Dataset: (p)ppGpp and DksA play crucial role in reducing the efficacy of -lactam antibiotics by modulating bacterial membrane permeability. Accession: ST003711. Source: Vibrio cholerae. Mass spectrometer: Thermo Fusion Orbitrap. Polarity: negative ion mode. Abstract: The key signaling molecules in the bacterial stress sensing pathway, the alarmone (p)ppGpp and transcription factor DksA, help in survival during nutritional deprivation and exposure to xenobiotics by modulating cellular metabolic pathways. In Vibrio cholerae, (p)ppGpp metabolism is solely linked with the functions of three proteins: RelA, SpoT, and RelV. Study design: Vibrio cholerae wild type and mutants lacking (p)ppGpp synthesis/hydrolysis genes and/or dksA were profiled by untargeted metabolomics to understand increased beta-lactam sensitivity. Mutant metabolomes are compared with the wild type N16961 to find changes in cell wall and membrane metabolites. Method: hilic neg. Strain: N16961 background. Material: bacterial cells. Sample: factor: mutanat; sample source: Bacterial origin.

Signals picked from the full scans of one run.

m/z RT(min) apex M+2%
99.0086 14.05 1.0e4 -
116.9723 14.08 5.5e4 -
143.0712 14.08 3.7e4 -
136.9414 14.08 4.8e3 -
514.8183 14.08 4.7e3 -
134.0470 14.11 3.5e4 -
168.1029 14.14 4.7e3 -
396.9797 14.17 4.7e3 -
202.0289 14.20 7.0e3 -
490.7741 14.20 5.4e3 -
544.7227 14.20 5.4e3 -
588.7511 14.20 5.0e3 -
662.7672 14.23 5.6e3 -
225.1861 14.23 5.4e3 -
372.8312 14.23 5.0e3 -
115.0399 14.26 3.8e4 -
135.0310 14.26 4.8e3 -
202.0263 14.29 1.2e4 -
468.8679 14.29 5.8e3 -
624.7462 14.29 4.6e3 -
127.0011 14.32 4.0e4 -
241.1811 14.32 7.0e3 -
506.7481 14.32 4.7e3 -
410.9100 14.32 4.5e3 -
143.9913 14.35 5.1e3 -
136.9225 14.38 4.7e3 -
98.9667 14.41 4.7e4 -
140.0352 14.44 5.9e3 -
530.7926 14.44 4.8e3 -
648.7910 14.49 5.9e3 -
330.8981 14.49 5.5e3 -
638.7230 14.49 5.1e3 -
458.9095 14.49 4.8e3 -
157.0506 14.52 5.3e3 -
470.7899 14.52 5.2e3 -
402.7556 14.52 4.7e3 -
227.9829 14.55 4.5e3 -
98.9667 14.58 5.1e4 -
352.2132 14.58 4.9e3 -
112.0514 14.58 4.6e3 -
270.2158 14.61 4.7e3 -
494.9577 14.64 5.4e3 -
183.1026 14.64 5.2e3 -
152.0464 14.64 4.7e3 -
279.2332 14.64 4.5e3 -
199.1340 14.67 1.1e4 -
566.7694 14.67 4.8e3 -
508.7458 14.70 4.6e3 -
127.0011 14.76 3.6e4 -
121.0390 14.76 6.5e3 -
326.1108 14.76 4.7e3 -
111.0086 14.76 4.7e3 -
686.8115 14.76 4.6e3 -
134.0471 14.79 4.0e4 -
115.0399 14.79 3.9e4 -
352.9972 14.79 5.0e3 -
288.8875 14.82 1.2e4 -
130.9571 14.82 5.3e3 -
194.9556 14.85 5.9e3 -
558.8924 14.85 4.7e3 -
434.8648 14.88 5.3e3 -
384.7840 14.88 5.0e3 -
286.8901 14.91 2.2e4 -
141.0919 14.91 5.8e3 -
420.8968 14.91 4.5e3 -
143.0712 14.94 3.9e4 -
234.9759 14.94 1.2e4 -
506.8055 14.94 6.4e3 -
492.8555 14.94 4.8e3 -
75.0086 14.96 3.8e4 -
115.0399 14.96 3.6e4 -
376.9637 14.96 4.5e3 -
108.9018 14.99 5.3e4 -
120.0565 14.99 4.7e3 -
272.9697 15.02 5.2e3 -
490.7741 15.05 4.7e3 -
110.0246 15.08 7.4e3 -
306.8535 15.11 5.2e3 -
129.0304 15.11 4.8e3 -
404.8123 15.14 4.6e3 -
348.7863 15.17 4.5e3 -
203.0230 15.20 1.5e4 -
238.8011 15.20 4.7e3 -
352.2133 15.20 4.7e3 -
127.0011 15.23 3.7e4 -
105.0192 15.23 2.9e4 -
75.0086 15.26 3.9e4 -
128.0352 15.26 1.6e4 -
129.0556 15.29 3.7e4 -
142.0508 15.29 8.2e3 -
240.7983 15.29 4.7e3 -
98.9667 15.32 5.0e4 -
83.0249 15.38 3.2e4 -
157.0869 15.43 3.5e4 -
664.7649 15.43 5.1e3 -
98.9667 15.49 4.6e4 -
115.0399 15.49 4.0e4 -
267.1968 15.49 4.7e3 -
127.0011 15.52 3.6e4 -
338.7755 15.55 4.6e3 -
522.7796 15.55 4.5e3 -
131.0348 15.58 6.8e3 -
506.7480 15.58 5.3e3 -
530.8500 15.58 4.8e3 -
135.0309 15.58 4.7e3 -
322.7442 15.64 4.5e3 -
115.0399 15.67 3.9e4 -
123.0198 15.67 5.6e3 -
236.9714 15.67 5.0e3 -
101.0242 15.70 5.2e4 -
412.9574 15.70 8.4e3 -
151.0512 15.70 5.4e3 -
290.9358 15.70 5.3e3 -
670.8376 15.73 5.0e3 -
410.8263 15.76 4.7e3 -
492.8368 15.79 6.2e3 -
127.0399 15.82 7.2e3 -
590.8141 15.82 4.7e3 -
72.0089 15.84 4.6e3 -
127.0011 15.87 4.0e4 -
232.8374 15.87 4.8e3 -
202.9874 15.90 1.3e4 -
171.1026 15.99 3.9e4 -
372.8126 15.99 5.0e3 -
157.0509 15.99 4.9e3 -
396.9800 15.99 4.7e3 -
127.0763 16.02 5.4e3 -
136.9414 16.02 5.1e3 -
213.1860 16.02 4.6e3 -
83.0249 16.05 2.9e4 -
102.9566 16.05 4.7e3 -
662.7673 16.08 7.3e3 -
524.7717 16.08 5.9e3 -
215.0099 16.11 7.5e3 -
336.9713 16.11 5.4e3 -
510.9343 16.11 4.6e3 -
153.0304 16.17 6.6e3 -
290.9359 16.17 5.3e3 -
336.8880 16.17 5.0e3 -
180.0877 16.22 6.2e3 -
115.0399 16.25 3.8e4 -
129.0556 16.25 3.7e4 -
336.7782 16.25 5.0e3 -
135.0310 16.25 4.6e3 -
98.9667 16.31 5.4e4 -
134.0471 16.34 3.6e4 -
101.0242 16.37 5.5e4 -
143.0712 16.37 4.2e4 -
116.9723 16.43 5.7e4 -
85.0041 16.43 8.0e3 -
78.9187 16.43 6.1e3 -
123.0086 16.43 6.0e3 -
78.9588 16.43 4.9e3 -
191.0561 16.43 4.5e3 -
187.0976 16.46 7.9e3 -
120.9276 16.49 5.1e3 -
161.9445 16.49 4.6e3 -
482.7609 16.55 4.8e3 -
108.9018 16.61 5.8e4 -
169.0869 16.64 6.5e3 -
370.9466 16.64 4.8e3 -
127.0147 16.67 8.1e3 -
136.9226 16.70 4.6e3 -
185.1183 16.73 1.5e4 -
662.7671 16.73 5.4e3 -
324.9821 16.73 4.7e3 -
129.0556 16.76 3.8e4 -
218.0065 16.76 1.1e4 -
272.9134 16.76 5.9e3 -
238.8011 16.76 4.6e3 -
638.7226 16.79 5.0e3 -
280.9274 16.79 4.5e3 -
75.0086 16.81 4.7e4 -
88.0038 16.81 7.1e3 -
506.7480 16.81 4.9e3 -
177.0920 16.81 4.7e3 -
78.9588 16.81 4.6e3 -
127.0011 16.84 3.3e4 -
83.0249 16.84 2.9e4 -
213.1496 16.84 6.8e3 -
108.0204 16.84 5.2e3 -
134.0471 16.87 4.0e4 -
225.1861 16.87 4.7e3 -
163.0763 16.87 4.5e3 -
129.0555 16.93 3.6e4 -
362.8201 16.93 9.6e3 -
116.9723 16.96 4.9e4 -
391.0212 16.99 3.5e4 -
291.0276 16.99 1.8e4 -
331.0001 16.99 7.3e3 -
220.9960 16.99 4.8e3 -
98.9667 17.02 5.0e4 -
173.1182 17.02 6.2e3 -
295.1722 17.05 5.1e3 -
135.0310 17.05 5.0e3 -
115.0399 17.08 4.0e4 -
134.0471 17.08 3.7e4 -
155.0461 17.13 5.6e3 -
592.9347 17.13 4.8e3 -
85.0293 17.16 5.1e3 -
